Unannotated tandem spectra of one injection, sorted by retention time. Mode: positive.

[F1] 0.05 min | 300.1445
#1 114.0067 ... 90
#2 121.1219 ... 155
#3 167.9943 ... 130
#4 169.1797 ... 99
#5 242.2437 ... 152
#6 253.2101 ... 103
#7 255.2324 ... 71
#8 268.2729 ... 95
#9 282.1600 ... 352
#10 283.2287 ... 999

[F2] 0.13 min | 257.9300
#1 98.9227 ... 181
#2 117.0056 ... 316
#3 129.0392 ... 151
#4 145.9621 ... 174
#5 167.0823 ... 134
#6 215.0144 ... 206
#7 216.8239 ... 507
#8 239.1192 ... 299
#9 240.2353 ... 583
#10 241.0890 ... 999

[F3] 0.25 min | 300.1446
#1 97.0045 ... 72
#2 140.0038 ... 73
#3 167.9079 ... 132
#4 202.1748 ... 84
#5 226.0603 ... 114
#6 247.1784 ... 69
#7 258.8056 ... 70
#8 265.0101 ... 56
#9 272.1680 ... 66
#10 283.0840 ... 999

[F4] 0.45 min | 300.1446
#1 106.1369 ... 138
#2 202.0415 ... 45
#3 211.0038 ... 51
#4 214.0086 ... 50
#5 220.0457 ... 53
#6 226.0080 ... 46
#7 255.1823 ... 92
#8 258.0592 ... 142
#9 283.1402 ... 999
#10 284.1049 ... 127

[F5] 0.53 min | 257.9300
#1 97.0283 ... 110
#2 99.0794 ... 430
#3 111.1385 ... 315
#4 184.0958 ... 148
#5 212.0924 ... 140
#6 217.0189 ... 723
#7 224.8775 ... 156
#8 239.2220 ... 318
#9 240.1641 ... 999
#10 241.1454 ... 640

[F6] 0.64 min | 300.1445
#1 161.9362 ... 88
#2 165.1268 ... 115
#3 168.2097 ... 150
#4 180.9564 ... 97
#5 226.2337 ... 89
#6 243.2213 ... 104
#7 254.2802 ... 175
#8 282.1499 ... 327
#9 283.1140 ... 999
#10 284.1104 ... 223

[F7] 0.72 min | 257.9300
#1 98.9867 ... 219
#2 136.9704 ... 151
#3 169.1147 ... 119
#4 215.0607 ... 392
#5 215.9993 ... 202
#6 216.8424 ... 717
#7 239.3008 ... 430
#8 240.1647 ... 678
#9 241.0676 ... 999
#10 249.0258 ... 125

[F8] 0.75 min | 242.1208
#1 125.1005 ... 102
#2 138.1444 ... 118
#3 169.9758 ... 195
#4 182.1008 ... 367
#5 199.2486 ... 220
#6 201.0739 ... 202
#7 206.8437 ... 129
#8 214.2410 ... 88
#9 224.0963 ... 999
#10 225.1977 ... 677

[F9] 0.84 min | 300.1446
#1 155.9992 ... 80
#2 168.1544 ... 210
#3 211.2209 ... 148
#4 237.2465 ... 86
#5 240.1169 ... 149
#6 241.0024 ... 193
#7 254.3099 ... 146
#8 264.2507 ... 166
#9 282.1593 ... 856
#10 283.1736 ... 999

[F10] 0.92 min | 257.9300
#1 98.9216 ... 225
#2 107.0864 ... 131
#3 157.0751 ... 122
#4 183.0822 ... 186
#5 184.0586 ... 249
#6 215.9576 ... 188
#7 216.9283 ... 489
#8 223.1185 ... 229
#9 240.1522 ... 434
#10 241.1242 ... 999

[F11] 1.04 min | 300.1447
#1 113.8758 ... 82
#2 166.1400 ... 110
#3 199.8043 ... 93
#4 223.0536 ... 94
#5 240.7850 ... 238
#6 255.2515 ... 172
#7 258.1964 ... 113
#8 272.1554 ... 214
#9 282.3077 ... 565
#10 283.2438 ... 999

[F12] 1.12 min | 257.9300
#1 98.9749 ... 414
#2 104.0352 ... 225
#3 202.1861 ... 280
#4 213.1234 ... 350
#5 217.0112 ... 416
#6 223.1589 ... 509
#7 234.9271 ... 298
#8 239.2174 ... 262
#9 240.1578 ... 460
#10 241.1584 ... 999

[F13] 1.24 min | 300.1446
#1 162.9442 ... 58
#2 164.9126 ... 45
#3 199.0887 ... 114
#4 212.1568 ... 43
#5 241.2787 ... 57
#6 259.2827 ... 45
#7 282.0681 ... 839
#8 283.1688 ... 999

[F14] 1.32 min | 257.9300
#1 99.0935 ... 194
#2 106.0935 ... 67
#3 141.1415 ... 85
#4 147.1062 ... 65
#5 154.8707 ... 95
#6 159.1974 ... 70
#7 198.0961 ... 196
#8 216.8232 ... 383
#9 240.1664 ... 999
#10 241.1642 ... 599

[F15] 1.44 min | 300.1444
#1 113.9973 ... 106
#2 115.1031 ... 96
#3 122.1467 ... 92
#4 140.0756 ... 50
#5 202.0162 ... 75
#6 227.0499 ... 100
#7 237.2319 ... 69
#8 255.2103 ... 142
#9 258.2741 ... 64
#10 283.2292 ... 999

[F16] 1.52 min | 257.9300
#1 99.0620 ... 339
#2 111.0379 ... 119
#3 183.1830 ... 163
#4 197.1662 ... 112
#5 209.2264 ... 108
#6 212.2207 ... 92
#7 216.9934 ... 999
#8 237.2935 ... 155
#9 239.2207 ... 152
#10 240.1720 ... 599

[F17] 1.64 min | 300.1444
#1 167.9819 ... 148
#2 172.0848 ... 112
#3 193.1116 ... 139
#4 207.1641 ... 123
#5 209.0807 ... 125
#6 240.9648 ... 176
#7 255.2211 ... 133
#8 257.9122 ... 105
#9 282.0942 ... 494
#10 283.1562 ... 999

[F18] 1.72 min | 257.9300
#1 102.0771 ... 236
#2 169.9704 ... 156
#3 193.1462 ... 164
#4 197.1815 ... 167
#5 216.8580 ... 441
#6 234.9701 ... 185
#7 239.2392 ... 182
#8 240.2069 ... 814
#9 241.1160 ... 999
#10 249.2136 ... 215

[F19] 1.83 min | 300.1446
#1 174.1702 ... 42
#2 181.1529 ... 55
#3 200.1143 ... 59
#4 228.1136 ... 74
#5 240.1620 ... 101
#6 254.2921 ... 49
#7 255.3058 ... 137
#8 265.1867 ... 68
#9 281.9966 ... 521
#10 283.0923 ... 999

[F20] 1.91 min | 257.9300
#1 111.0925 ... 190
#2 118.0593 ... 205
#3 197.0238 ... 295
#4 198.1284 ... 210
#5 199.0272 ... 164
#6 216.9091 ... 999
#7 234.8620 ... 213
#8 239.0149 ... 889
#9 240.1383 ... 505
#10 241.0186 ... 894

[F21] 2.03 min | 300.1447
#1 123.8342 ... 85
#2 183.1154 ... 95
#3 222.1440 ... 142
#4 234.0990 ... 74
#5 242.2259 ... 70
#6 258.1747 ... 179
#7 265.1998 ... 89
#8 282.2004 ... 657
#9 282.9978 ... 999
#10 300.1423 ... 236

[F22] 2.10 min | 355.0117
#1 247.0651 ... 141
#2 251.0171 ... 90
#3 266.9595 ... 57
#4 292.9848 ... 318
#5 294.0785 ... 41
#6 295.0032 ... 510
#7 309.0198 ... 999
#8 310.9620 ... 109
#9 313.3009 ... 41
#10 337.0171 ... 722

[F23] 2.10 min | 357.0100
#1 143.0819 ... 16
#2 247.0928 ... 109
#3 252.9976 ... 20
#4 267.0132 ... 28
#5 295.0092 ... 14
#6 296.9875 ... 170
#7 311.0032 ... 148
#8 313.0182 ... 15
#9 338.9979 ... 15
#10 357.0089 ... 999

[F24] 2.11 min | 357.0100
#1 247.1150 ... 179
#2 295.1633 ... 374
#3 297.0167 ... 464
#4 310.0089 ... 119
#5 311.0859 ... 999
#6 312.0790 ... 148
#7 313.1576 ... 108
#8 338.2545 ... 146
#9 339.1145 ... 806
#10 340.1006 ... 114

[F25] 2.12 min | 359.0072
#1 247.1658 ... 96
#2 256.2936 ... 149
#3 296.9673 ... 392
#4 298.0807 ... 103
#5 298.9819 ... 638
#6 311.9739 ... 136
#7 312.9477 ... 999
#8 314.9818 ... 210
#9 340.0101 ... 211
#10 341.0882 ... 832

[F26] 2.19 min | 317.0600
#1 255.1626 ... 95
#2 256.1910 ... 703
#3 256.8805 ... 287
#4 271.1103 ... 999
#5 272.0662 ... 105
#6 274.9787 ... 79
#7 289.0559 ... 597
#8 290.1063 ... 132
#9 299.0406 ... 856
#10 300.0417 ... 107

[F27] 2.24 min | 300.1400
#1 226.1129 ... 185
#2 240.0881 ... 188
#3 241.1385 ... 149
#4 254.2129 ... 134
#5 256.1433 ... 402
#6 258.1242 ... 170
#7 264.0511 ... 177
#8 272.2137 ... 208
#9 282.1943 ... 999
#10 283.2641 ... 837

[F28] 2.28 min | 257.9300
#1 104.0820 ... 452
#2 117.0882 ... 692
#3 184.1844 ... 123
#4 202.1885 ... 175
#5 212.2475 ... 143
#6 229.2668 ... 130
#7 235.1960 ... 164
#8 239.2023 ... 281
#9 240.2171 ... 999
#10 241.1189 ... 447

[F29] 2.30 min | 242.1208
#1 180.0369 ... 169
#2 181.0446 ... 149
#3 182.1125 ... 442
#4 183.0434 ... 157
#5 196.0310 ... 143
#6 199.8588 ... 472
#7 206.2599 ... 249
#8 208.1297 ... 235
#9 224.0568 ... 952
#10 224.9807 ... 999

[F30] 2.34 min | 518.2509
#1 443.1710 ... 280
#2 460.1978 ... 999
#3 461.1822 ... 315

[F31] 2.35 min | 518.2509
#1 460.1078 ... 999
#2 500.3332 ... 154
#3 501.1604 ... 113

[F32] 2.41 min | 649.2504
#1 255.1127 ... 55
#2 283.1076 ... 56
#3 284.1158 ... 47
#4 285.1233 ... 59
#5 299.1390 ... 999
#6 301.1182 ... 196
#7 303.1339 ... 56
#8 326.1263 ... 105
#9 413.1705 ... 48
#10 429.1654 ... 60

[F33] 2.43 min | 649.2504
#1 299.1392 ... 999
#2 301.0718 ... 218
#3 427.1220 ... 212
#4 428.1154 ... 224
#5 429.1843 ... 130
#6 471.1969 ... 93
#7 531.3215 ... 120
#8 605.2438 ... 132
#9 631.2690 ... 183
#10 632.3472 ... 205

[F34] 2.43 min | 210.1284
#1 149.0791 ... 50
#2 150.0853 ... 158
#3 151.0917 ... 72
#4 191.0898 ... 275
#5 192.0960 ... 999
#6 193.1021 ... 475

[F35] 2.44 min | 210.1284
#1 191.0902 ... 294
#2 192.1023 ... 999
#3 193.1828 ... 519

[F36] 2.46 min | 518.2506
#1 443.1707 ... 337
#2 460.1978 ... 999
#3 461.1820 ... 306

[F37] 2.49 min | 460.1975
#1 443.1717 ... 999
#2 460.1984 ... 271

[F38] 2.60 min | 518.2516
#1 128.9533 ... 55
#2 443.1714 ... 316
#3 460.1982 ... 999
#4 461.1822 ... 359

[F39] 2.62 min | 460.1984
#1 443.1720 ... 999
#2 460.1987 ... 277

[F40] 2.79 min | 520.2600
#1 264.2467 ... 122
#2 438.1700 ... 91
#3 453.2935 ... 42
#4 459.9123 ... 360
#5 461.2313 ... 248
#6 462.2167 ... 402
#7 478.0260 ... 76
#8 502.7228 ... 999
#9 503.3578 ... 870

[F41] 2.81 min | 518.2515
#1 443.1712 ... 245
#2 460.1985 ... 999
#3 461.1816 ... 271

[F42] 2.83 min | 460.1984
#1 443.1717 ... 999
#2 460.1984 ... 274

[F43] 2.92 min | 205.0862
#1 125.0218 ... 70
#2 127.0367 ... 82
#3 151.1137 ... 68
#4 163.0749 ... 71
#5 163.0953 ... 346
#6 164.9204 ... 352
#7 175.9787 ... 75
#8 178.9602 ... 148
#9 188.0709 ... 239
#10 205.0895 ... 999

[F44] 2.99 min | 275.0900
#1 125.0573 ... 999
#2 128.9536 ... 116
#3 143.0680 ... 79
#4 173.0243 ... 289
#5 275.0921 ... 174

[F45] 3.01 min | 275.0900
#1 124.9726 ... 999
#2 257.1655 ... 176
#3 258.1603 ... 110

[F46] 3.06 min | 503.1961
#1 117.9478 ... 184
#2 128.9537 ... 457
#3 262.8889 ... 408
#4 264.2686 ... 999
#5 265.2707 ... 249
#6 283.8718 ... 192
#7 284.8880 ... 282
#8 314.7485 ... 189
#9 368.8326 ... 193
#10 422.8268 ... 323

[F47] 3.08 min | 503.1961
#1 262.9666 ... 488
#2 264.1936 ... 950
#3 281.0738 ... 265
#4 404.8069 ... 864
#5 442.8974 ... 473
#6 445.0997 ... 720
#7 467.2310 ... 212
#8 468.3886 ... 224
#9 485.2916 ... 999
#10 486.2740 ... 258

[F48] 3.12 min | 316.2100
#1 102.0849 ... 103
#2 176.0612 ... 139
#3 184.1547 ... 56
#4 216.1309 ... 999
#5 256.1714 ... 77
#6 257.1074 ... 52
#7 260.2437 ... 51

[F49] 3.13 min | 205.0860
#1 144.8579 ... 102
#2 145.1015 ... 410
#3 150.0698 ... 95
#4 163.1126 ... 294
#5 164.9196 ... 167
#6 188.0692 ... 149
#7 205.0880 ... 999

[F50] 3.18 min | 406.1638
#1 182.1354 ... 110
#2 210.1400 ... 999
#3 284.8231 ... 106
#4 348.1654 ... 147
#5 365.1316 ... 141
#6 369.4124 ... 121
#7 383.1170 ... 139
#8 387.2446 ... 208
#9 388.2699 ... 576
#10 389.0830 ... 231

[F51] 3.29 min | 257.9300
#1 168.0578 ... 999
#2 186.0684 ... 293
#3 240.1140 ... 180
#4 257.9327 ... 128

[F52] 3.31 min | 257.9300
#1 168.0440 ... 405
#2 186.0716 ... 304
#3 239.1244 ... 136
#4 240.0840 ... 999

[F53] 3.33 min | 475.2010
#1 332.3936 ... 97
#2 341.3413 ... 75
#3 372.3769 ... 89
#4 376.8347 ... 589
#5 401.3145 ... 87
#6 417.0577 ... 999
#7 439.4106 ... 125
#8 457.2693 ... 605
#9 458.1206 ... 103
#10 465.8791 ... 188

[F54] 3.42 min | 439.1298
#1 289.0920 ... 184
#2 341.3444 ... 142
#3 357.2488 ... 219
#4 379.2317 ... 308
#5 381.3504 ... 302
#6 383.1934 ... 459
#7 393.2442 ... 261
#8 403.3614 ... 191
#9 411.2500 ... 500
#10 421.3948 ... 999

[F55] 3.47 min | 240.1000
#1 137.0492 ... 190
#2 140.9972 ... 211
#3 168.0177 ... 999
#4 169.0288 ... 724
#5 170.0795 ... 126
#6 181.0270 ... 112
#7 184.1443 ... 348
#8 195.1911 ... 123
#9 198.0331 ... 302
#10 222.2029 ... 515

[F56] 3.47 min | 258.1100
#1 168.0391 ... 137
#2 169.0231 ... 53
#3 185.0564 ... 66
#4 186.0497 ... 745
#5 240.0967 ... 999
#6 258.1076 ... 497

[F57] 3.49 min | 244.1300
#1 170.0547 ... 999
#2 188.0652 ... 429
#3 244.1278 ... 336

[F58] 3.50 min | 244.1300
#1 170.0036 ... 239
#2 188.0778 ... 999

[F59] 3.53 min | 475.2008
#1 296.0949 ... 999
#2 339.1273 ... 185
#3 351.3019 ... 280
#4 370.0535 ... 138
#5 376.8958 ... 290
#6 399.0316 ... 261
#7 415.0952 ... 251
#8 419.1364 ... 124
#9 439.3324 ... 113
#10 457.1888 ... 551

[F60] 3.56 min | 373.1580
#1 177.9642 ... 999
#2 223.0217 ... 224
#3 328.0467 ... 843
#4 355.1110 ... 56

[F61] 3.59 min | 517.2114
#1 350.2123 ... 133
#2 351.2094 ... 123
#3 419.0507 ... 272
#4 456.9922 ... 505
#5 459.0417 ... 817
#6 460.0297 ... 126
#7 469.7454 ... 190
#8 481.1677 ... 154
#9 499.1228 ... 999
#10 500.2485 ... 228

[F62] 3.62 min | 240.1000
#1 134.0756 ... 402
#2 168.0860 ... 999
#3 180.0819 ... 649
#4 181.2022 ... 420
#5 182.0372 ... 274
#6 184.2277 ... 699
#7 194.1723 ... 506
#8 194.7780 ... 459
#9 212.0102 ... 306
#10 231.7776 ... 307

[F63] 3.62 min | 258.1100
#1 168.0390 ... 116
#2 169.0233 ... 58
#3 186.0497 ... 746
#4 240.0967 ... 999
#5 258.1110 ... 200

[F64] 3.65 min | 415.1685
#1 177.9879 ... 471
#2 310.0926 ... 90
#3 312.0985 ... 140
#4 370.0825 ... 999

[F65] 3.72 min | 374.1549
#1 147.9801 ... 95
#2 176.0394 ... 999
#3 177.0383 ... 272
#4 178.0188 ... 54

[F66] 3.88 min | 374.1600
#1 148.0508 ... 23
#2 176.0822 ... 466
#3 177.0859 ... 78
#4 374.1562 ... 999

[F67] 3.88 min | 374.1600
#1 148.0364 ... 83
#2 176.0869 ... 999
#3 177.1224 ... 249
#4 178.0975 ... 129
#5 290.1044 ... 45
#6 314.8221 ... 86
#7 328.1389 ... 69
#8 342.0355 ... 62
#9 357.4363 ... 176
#10 358.1195 ... 56

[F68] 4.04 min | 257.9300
#1 88.0407 ... 171
#2 110.9592 ... 280
#3 115.0592 ... 124
#4 138.9139 ... 121
#5 169.0684 ... 189
#6 185.9864 ... 378
#7 193.1101 ... 113
#8 216.8715 ... 983
#9 238.0891 ... 116
#10 241.1641 ... 999

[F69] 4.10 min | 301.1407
#1 240.2329 ... 287
#2 301.1432 ... 999

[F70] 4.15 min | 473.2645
#1 109.0192 ... 175
#2 253.2542 ... 184
#3 357.2916 ... 225
#4 371.1833 ... 537
#5 413.2007 ... 232
#6 414.2115 ... 268
#7 415.2031 ... 373
#8 429.8145 ... 390
#9 437.4555 ... 384
#10 455.3300 ... 999

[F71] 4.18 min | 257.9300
#1 159.0192 ... 43
#2 183.0281 ... 98
#3 186.0665 ... 129
#4 216.9677 ... 106
#5 240.0369 ... 999
#6 241.1669 ... 407

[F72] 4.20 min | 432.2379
#1 279.0731 ... 63
#2 320.9778 ... 123
#3 322.8712 ... 50
#4 355.1519 ... 51
#5 377.0618 ... 224
#6 378.2530 ... 114
#7 396.2120 ... 999
#8 413.2739 ... 62
#9 414.3149 ... 882
#10 415.1560 ... 862

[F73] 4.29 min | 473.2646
#1 107.8809 ... 107
#2 171.9272 ... 105
#3 274.7808 ... 108
#4 306.8516 ... 319
#5 340.0778 ... 101
#6 357.1468 ... 539
#7 371.1631 ... 999
#8 393.7977 ... 202
#9 437.3389 ... 144
#10 455.3519 ... 264

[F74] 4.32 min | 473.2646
#1 306.6667 ... 129
#2 357.1734 ... 220
#3 371.1447 ... 242
#4 389.7129 ... 147
#5 413.3668 ... 150
#6 415.1140 ... 427
#7 425.3843 ... 183
#8 437.3764 ... 410
#9 455.3156 ... 999
#10 456.3528 ... 155

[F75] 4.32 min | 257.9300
#1 186.0484 ... 47
#2 214.0448 ... 121
#3 225.0606 ... 999
#4 226.0642 ... 160
#5 257.9331 ... 424

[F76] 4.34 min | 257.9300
#1 186.1149 ... 139
#2 198.1062 ... 74
#3 213.1456 ... 95
#4 216.8239 ... 265
#5 225.0656 ... 332
#6 229.0967 ... 81
#7 230.1769 ... 74
#8 239.1026 ... 152
#9 240.0963 ... 999
#10 241.2241 ... 331

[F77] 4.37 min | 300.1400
#1 102.0474 ... 86
#2 196.1248 ... 109
#3 226.2166 ... 96
#4 234.2708 ... 108
#5 240.2515 ... 119
#6 254.1112 ... 137
#7 264.1732 ... 163
#8 282.1689 ... 782
#9 283.1417 ... 999
#10 283.9144 ... 88

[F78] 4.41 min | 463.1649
#1 275.0084 ... 287
#2 351.0399 ... 299
#3 407.1025 ... 999
#4 463.1649 ... 300

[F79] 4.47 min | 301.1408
#1 240.2327 ... 198
#2 301.1432 ... 999

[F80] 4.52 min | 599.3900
#1 158.9548 ... 53
#2 184.1524 ... 611
#3 216.0923 ... 635
#4 298.1842 ... 999
#5 302.1984 ... 269
#6 385.2750 ... 260
#7 416.2239 ... 52
#8 459.2326 ... 98
#9 467.3463 ... 331
#10 499.2849 ... 826

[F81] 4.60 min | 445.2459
#1 325.1772 ... 48
#2 341.0761 ... 116
#3 384.9514 ... 69
#4 387.1148 ... 92
#5 391.2766 ... 40
#6 399.3566 ... 71
#7 409.3033 ... 126
#8 427.1706 ... 604
#9 428.1914 ... 106
#10 429.0828 ... 999

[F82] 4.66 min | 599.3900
#1 166.0963 ... 54
#2 184.1804 ... 493
#3 216.0406 ... 200
#4 298.1558 ... 999
#5 302.1592 ... 79
#6 385.2343 ... 247
#7 467.3874 ... 137
#8 499.2654 ... 287
#9 501.1743 ... 52
#10 581.0826 ... 124

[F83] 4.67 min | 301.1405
#1 240.2327 ... 192
#2 245.0789 ... 11
#3 301.1432 ... 999

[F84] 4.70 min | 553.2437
#1 327.2478 ... 176
#2 328.2863 ... 192
#3 455.1454 ... 418
#4 493.0705 ... 347
#5 495.1330 ... 999
#6 508.0409 ... 198
#7 516.8137 ... 222
#8 517.5229 ... 174
#9 534.6349 ... 423
#10 535.3425 ... 768

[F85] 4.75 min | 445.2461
#1 313.2463 ... 66
#2 346.9511 ... 88
#3 385.0358 ... 86
#4 387.0709 ... 102
#5 399.4014 ... 72
#6 409.2621 ... 220
#7 426.6728 ... 111
#8 427.2831 ... 631
#9 428.9797 ... 999
#10 436.7788 ... 93

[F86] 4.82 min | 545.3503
#1 446.6946 ... 132
#2 469.2171 ... 78
#3 482.1794 ... 89
#4 485.0927 ... 999
#5 487.1894 ... 111
#6 489.2465 ... 74
#7 509.1939 ... 80
#8 526.8425 ... 100
#9 527.5964 ... 558
#10 528.4925 ... 97

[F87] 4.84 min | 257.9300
#1 155.2043 ... 69
#2 169.1341 ... 71
#3 170.0488 ... 51
#4 197.0200 ... 56
#5 201.1612 ... 90
#6 212.1681 ... 54
#7 215.2129 ... 55
#8 216.8604 ... 90
#9 240.1236 ... 999
#10 241.2010 ... 435

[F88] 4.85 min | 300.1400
#1 88.9685 ... 117
#2 90.0913 ... 83
#3 109.0785 ... 78
#4 114.1179 ... 93
#5 168.0106 ... 116
#6 243.3018 ... 81
#7 254.2608 ... 157
#8 268.1328 ... 75
#9 283.2672 ... 999
#10 291.8807 ... 192

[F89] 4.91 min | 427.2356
#1 226.8860 ... 128
#2 306.8518 ... 228
#3 328.8344 ... 999

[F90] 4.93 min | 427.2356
#1 128.9448 ... 237
#2 223.1830 ... 89
#3 269.1757 ... 675
#4 315.3373 ... 179
#5 328.9865 ... 329
#6 343.1606 ... 101
#7 367.2102 ... 210
#8 391.2613 ... 389
#9 409.2516 ... 999
#10 410.3131 ... 380

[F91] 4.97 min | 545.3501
#1 173.1082 ... 95
#2 447.0697 ... 113
#3 460.0374 ... 91
#4 485.1339 ... 999
#5 486.3479 ... 101
#6 487.4012 ... 151
#7 503.1429 ... 112
#8 527.3391 ... 290
#9 528.2281 ... 117
#10 545.3569 ... 181

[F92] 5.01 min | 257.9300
#1 135.1592 ... 389
#2 169.1821 ... 503
#3 197.1807 ... 282
#4 201.1821 ... 431
#5 216.1417 ... 597
#6 216.9109 ... 449
#7 226.1268 ... 523
#8 239.0529 ... 584
#9 240.2964 ... 999
#10 241.1321 ... 779

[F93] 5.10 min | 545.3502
#1 377.0875 ... 303
#2 393.1634 ... 267
#3 394.2493 ... 374
#4 449.2447 ... 277
#5 450.2383 ... 265
#6 485.2532 ... 999
#7 487.1726 ... 289
#8 501.3653 ... 291
#9 527.4586 ... 740
#10 528.3758 ... 319

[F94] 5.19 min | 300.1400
#1 142.9456 ... 97
#2 163.0010 ... 87
#3 167.9900 ... 155
#4 223.0954 ... 89
#5 240.1569 ... 378
#6 241.0315 ... 123
#7 245.0195 ... 152
#8 254.0838 ... 210
#9 258.3113 ... 172
#10 283.2877 ... 999

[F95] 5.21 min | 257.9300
#1 169.0302 ... 113
#2 171.0436 ... 111
#3 198.1567 ... 168
#4 199.0208 ... 107
#5 215.2592 ... 104
#6 216.9400 ... 315
#7 229.2610 ... 106
#8 239.1734 ... 457
#9 240.1822 ... 999
#10 241.1802 ... 539

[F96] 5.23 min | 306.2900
#1 136.0331 ... 212
#2 139.1770 ... 202
#3 165.0506 ... 268
#4 243.9405 ... 520
#5 246.2179 ... 294
#6 264.2947 ... 324
#7 271.2276 ... 263
#8 278.3010 ... 332
#9 288.1647 ... 936
#10 289.0277 ... 999

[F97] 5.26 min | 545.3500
#1 446.9607 ... 168
#2 460.7521 ... 179
#3 484.5357 ... 147
#4 485.1902 ... 999
#5 486.3051 ... 286
#6 487.2588 ... 364
#7 526.7045 ... 386
#8 527.4594 ... 410
#9 528.4566 ... 237
#10 536.9625 ... 172

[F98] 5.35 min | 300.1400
#1 129.0536 ... 115
#2 215.0382 ... 236
#3 216.0902 ... 110
#4 240.1978 ... 162
#5 241.2015 ... 209
#6 242.1924 ... 112
#7 258.1337 ... 116
#8 282.2117 ... 760
#9 283.2906 ... 999
#10 283.9056 ... 114

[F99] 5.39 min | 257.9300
#1 85.1067 ... 71
#2 155.0827 ... 72
#3 159.0185 ... 65
#4 184.1084 ... 70
#5 197.9295 ... 65
#6 213.0690 ... 67
#7 217.0543 ... 90
#8 238.9077 ... 271
#9 240.0707 ... 999
#10 241.0974 ... 385

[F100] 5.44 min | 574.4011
#1 184.0727 ... 429
#2 199.1637 ... 308
#3 357.1449 ... 535
#4 413.7779 ... 350
#5 463.0898 ... 265
#6 493.7443 ... 999
#7 533.0660 ... 905

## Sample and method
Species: Homo sapiens
Instrument: LTQ Velos ETD
Method: LC-MS/MS lipidomics, positive mode
Clinical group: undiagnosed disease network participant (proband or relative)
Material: blood plasma
Study: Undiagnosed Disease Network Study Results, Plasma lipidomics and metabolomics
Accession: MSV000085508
